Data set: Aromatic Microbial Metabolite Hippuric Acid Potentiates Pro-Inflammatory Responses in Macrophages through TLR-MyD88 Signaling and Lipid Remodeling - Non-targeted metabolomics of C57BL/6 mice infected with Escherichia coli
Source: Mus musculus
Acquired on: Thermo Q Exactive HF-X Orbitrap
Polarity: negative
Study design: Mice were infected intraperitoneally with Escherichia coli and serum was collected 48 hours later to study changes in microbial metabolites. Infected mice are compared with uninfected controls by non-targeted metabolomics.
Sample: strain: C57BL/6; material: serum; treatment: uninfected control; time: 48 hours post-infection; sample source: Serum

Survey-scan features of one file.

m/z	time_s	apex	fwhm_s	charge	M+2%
312.9085	451	2.1e6	33	1	-
98.9648	451	3.7e5	8	-	-
108.9019	451	3.5e5	39	-	-
257.9249	451	3.4e5	36	-	-
100.9710	451	3.0e5	30	-	-
307.0705	451	2.6e5	8	-	-
287.0522	452	2.2e6	7	1	-
164.8394	452	1.1e6	7	-	-
111.0200	452	1.1e6	8	-	-
252.9417	452	6.6e5	16	-	-
144.0302	452	5.2e5	7	-	-
165.8373	452	3.3e5	26	-	-
254.9387	452	2.7e5	15	-	-
166.8367	452	2.6e5	15	-	-
259.9208	452	2.5e5	35	-	-
92.9280	453	3.5e6	29	-	-
94.9251	453	2.5e6	22	-	-
330.9190	453	2.3e6	31	-	-
179.0561	453	1.7e6	4	-	-
346.1622	453	1.7e6	9	1	-
162.8424	453	1.1e6	15	-	-
198.9544	453	1.0e6	13	-	-
152.9958	453	9.1e5	6	-	-
276.9317	453	5.3e5	35	-	-
166.8347	453	4.5e5	11	-	-
341.1467	453	3.9e5	10	1	-
96.9222	453	3.5e5	18	-	-
132.9463	453	2.9e5	13	-	-
140.9758	453	2.8e5	9	-	-
213.0536	453	2.8e5	12	-	-
197.9579	453	2.6e5	18	-	-
165.0404	454	3.1e6	9	-	-
174.9567	454	1.3e6	10	-	-
538.2582	454	3.2e5	9	2	-
361.0074	454	2.4e5	12	-	-
142.9728	455	3.7e5	9	-	-
70.9461	456	4.2e6	15	-	-
72.9431	456	4.0e6	16	-	-
74.9401	456	7.9e5	13	-	-
135.0334	456	3.7e5	8	-	-
